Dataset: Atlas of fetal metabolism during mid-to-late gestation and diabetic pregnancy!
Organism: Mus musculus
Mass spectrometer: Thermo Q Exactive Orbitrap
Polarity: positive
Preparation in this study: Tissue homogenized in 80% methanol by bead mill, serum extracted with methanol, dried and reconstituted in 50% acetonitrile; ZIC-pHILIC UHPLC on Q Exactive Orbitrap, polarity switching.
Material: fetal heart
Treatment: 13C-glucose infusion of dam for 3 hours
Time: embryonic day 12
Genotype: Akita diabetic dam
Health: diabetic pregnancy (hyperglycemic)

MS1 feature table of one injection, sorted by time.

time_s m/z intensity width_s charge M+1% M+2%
1380 214.216 2.4e4 13 - - -
1380 180.101 2.2e4 27 - - -
1380 241.085 1.9e4 20 - - -
1380 225.195 1.6e4 23 - - -
1380 336.179 1.6e4 23 - - -
1380 165.102 1.5e4 23 - - -
1380 230.117 1.5e4 23 - - -
1380 284.294 1.5e4 30 - - -
1380 212.078 1.5e4 20 - - -
1380 226.122 1.5e4 13 - - -
1380 234.185 1.4e4 23 - - -
1380 156.138 1.4e4 23 - - -
1380 224.201 1.3e4 13 - - -
1380 168.138 9.2e3 31 - - -
1380 119.085 8.2e3 75 - - -
1383 169.133 7.2e4 27 - - -
1383 151.086 3.7e4 20 - - -
1383 236.200 2.1e4 10 - - -
1383 433.355 1.7e4 17 - - -
1383 250.987 1.7e4 17 - - -
1383 162.091 1.4e4 27 - - -
1383 122.096 9.7e3 17 - - -
1383 179.117 9.1e3 24 - - -
1383 230.916 8.5e3 139 - - -
1386 220.132 9.7e4 17 - - -
1386 202.122 8.4e4 20 - - -
1386 195.185 1.9e4 14 - - -
1386 181.169 1.9e4 14 - - -
1386 166.122 6.9e3 28 - - -
1390 158.096 3.0e4 24 - - -
1390 226.158 2.4e4 17 - - -
1390 144.080 1.5e4 17 - - -
1390 313.320 1.0e4 21 - - -
1390 219.149 7.6e3 61 - - -
1390 285.289 6.4e3 14 - - -
1390 224.907 5.2e3 108 - - -
1393 218.211 7.3e4 21 1 11 -
1393 122.060 4.5e4 28 - - -
1393 184.169 1.9e4 34 - - -
1393 138.066 1.6e4 56 - - -
1393 195.112 1.4e4 34 - - -
1393 147.076 5.4e3 101 - - -
1397 198.055 9.4e3 17 - - -
1397 147.055 6.4e3 22 - - -
1397 108.081 4.5e3 32 - - -
1400 208.934 2.1e4 167 - - -
1400 117.139 8.5e3 245 - - -
1407 212.117 1.2e4 37 - - -
1411 210.930 7.5e3 136 - - -
1415 151.032 5.9e3 18 - - -
1415 145.985 4.2e3 62 - - -
1418 178.986 5.1e4 150 - - -
1418 200.968 3.0e4 164 - - -
1418 180.981 1.9e4 157 - - -
1418 164.970 1.1e4 142 - - -
1418 181.997 9.9e3 136 - - -
1418 270.314 8.3e3 51 - - -
1418 188.948 7.9e3 147 - - -
1418 298.346 7.2e3 40 - - -
1418 322.909 6.2e3 228 - - -
1418 170.997 6.0e3 104 - - -
1418 127.086 3.7e3 18 - - -
1418 157.133 3.6e3 18 - - -
1422 207.017 1.7e4 140 - - -
1422 169.001 1.4e4 143 - - -
1422 216.979 8.8e3 157 - - -
1422 209.012 6.2e3 122 - - -
1425 196.994 6.8e3 130 - - -
1425 199.132 4.4e3 51 - - -
1425 184.072 4.3e3 58 - - -
1425 391.959 4.3e3 61 - - -
1425 139.988 4.2e3 83 - - -
1425 249.960 4.1e3 21 - - -
1429 193.001 1.1e5 140 1 6 37
1429 242.283 2.6e4 50 1 16 -
1429 214.252 1.9e4 65 - - -
1429 186.952 1.8e4 142 - - -
1429 196.012 1.6e4 136 - - -
1429 198.008 7.1e3 115 - - -
1429 366.072 6.9e3 144 - - -
1429 181.014 4.8e3 112 - - -
1429 396.914 4.3e3 50 - - -
1429 147.101 4.1e3 43 - - -
1429 156.990 3.7e3 54 - - -
1429 94.065 3.4e3 18 - - -
1433 210.028 1.6e4 136 - - -
1433 202.963 1.2e4 143 - - -
1433 322.035 6.5e3 147 - - -
1436 171.172 5.4e3 61 - - -
1436 183.992 3.7e3 55 - - -
1440 214.983 2.3e4 179 - - -
1440 183.017 4.8e3 87 - - -
1444 200.172 3.6e3 32 - - -
1447 373.023 5.7e3 123 - - -
1451 212.024 6.7e3 140 - - -
1451 244.262 5.6e3 33 - - -
1451 269.210 3.5e3 32 - - -
1451 128.070 3.4e3 26 - - -
1454 268.153 3.9e3 33 - - -
1454 216.942 3.8e3 58 - - -
1458 91.054 4.0e3 25 - - -
1458 219.195 4.0e3 47 - - -
1458 143.070 3.9e3 54 - - -
1462 408.367 3.7e3 61 - - -
1465 154.990 3.7e4 14 - - -
1465 245.210 3.8e3 50 - - -
1473 324.143 4.1e3 65 - - -
1473 89.071 3.6e3 29 - - -
1476 212.178 2.5e4 36 - - -
1476 208.190 4.7e3 175 - - -
1476 231.158 4.6e3 147 - - -
1480 177.148 5.1e3 189 - - -
1480 223.168 5.0e3 101 - - -
1480 526.429 4.5e3 86 - - -
1483 235.136 4.6e3 25 - - -
1483 456.018 4.4e3 22 - - -
1483 284.196 4.4e3 32 - - -
1487 212.071 8.5e3 107 - - -
1487 319.165 4.2e3 47 - - -
1487 195.137 4.2e3 57 - - -
1487 468.387 4.0e3 47 - - -
1487 254.149 3.8e3 25 - - -
1487 128.070 3.6e3 25 - - -
1490 258.278 4.5e3 32 - - -
1490 199.132 4.0e3 29 - - -
1490 219.195 3.9e3 21 - - -
1490 422.183 3.9e3 18 - - -
1494 212.012 3.4e4 21 - - -
1494 171.053 1.1e4 25 - - -
1494 111.080 4.5e3 114 - - -
1498 171.120 7.0e3 122 - - -
1501 296.257 4.7e3 101 - - -
1501 409.243 4.7e3 68 - - -
1501 140.070 4.4e3 100 - - -
1505 212.053 6.3e3 14 - - -
1508 135.116 7.1e3 221 - - -
1512 212.015 1.1e4 25 - - -
1512 194.153 9.7e3 61 - - -
1512 159.149 6.8e3 200 - - -
1512 230.130 5.4e3 29 - - -
1512 241.215 4.6e3 161 - - -
1512 138.055 3.7e3 25 - - -
1516 194.128 4.1e3 18 - - -
1516 161.117 4.1e3 61 - - -
1519 230.247 5.5e4 39 1 13 -
1519 341.217 6.2e3 163 - - -
1519 199.096 4.1e3 36 - - -
1523 244.932 5.4e3 252 - - -
1523 394.044 4.8e3 122 - - -
1526 254.149 3.7e3 28 - - -
1530 225.184 5.1e3 175 - - -
1530 143.070 4.9e3 68 - - -
1533 171.120 8.2e3 92 - - -
1533 241.144 4.4e3 75 - - -
1533 122.096 3.7e3 28 - - -
1537 304.299 1.4e4 57 - - -
1537 91.055 4.5e3 50 - - -
1540 296.257 4.8e3 126 - - -
1540 515.986 4.1e3 14 - - -
1544 268.153 4.1e3 39 - - -
1547 171.106 6.2e3 57 - - -
1547 188.091 5.0e3 193 - - -
1547 205.143 4.5e3 53 - - -
1551 202.216 2.4e4 39 - - -
1551 452.393 4.6e3 71 - - -
1551 89.071 4.1e3 39 - - -
1551 241.179 3.8e3 35 - - -
1555 212.061 2.6e4 96 - - -
1555 138.091 4.5e3 154 - - -
1558 212.127 3.1e4 32 - - -
1558 116.107 4.5e3 50 - - -
1558 215.138 4.1e3 39 - - -
1562 490.978 6.1e3 32 - - -
1562 250.104 4.5e3 49 - - -
1562 94.065 4.2e3 46 - - -
1562 234.037 4.0e3 46 - - -
1565 228.268 8.4e3 96 - - -
1565 394.044 4.4e3 56 - - -
1565 251.127 4.2e3 18 - - -
1569 219.195 4.4e3 64 - - -
1569 125.096 4.2e3 32 - - -
1572 212.176 3.0e4 28 - - -
1572 171.172 9.0e3 138 - - -
1579 200.237 7.1e3 116 - - -
1583 211.096 4.4e3 67 - - -
1583 299.159 3.9e3 35 - - -
1583 141.065 3.6e3 28 - - -
1586 122.096 4.6e3 39 - - -
1586 319.165 4.4e3 116 - - -
1586 192.159 4.4e3 39 - - -
1586 161.117 4.2e3 84 - - -
1586 242.174 3.7e3 18 - - -
1593 315.148 4.3e3 42 - - -
1597 194.153 8.1e3 53 - - -
1597 213.195 4.8e3 39 - - -
1597 211.143 4.5e3 241 - - -
1597 331.172 4.2e3 21 - - -
1601 177.085 4.9e3 249 - - -
1601 110.060 4.6e3 85 - - -
1601 268.153 4.3e3 35 - - -
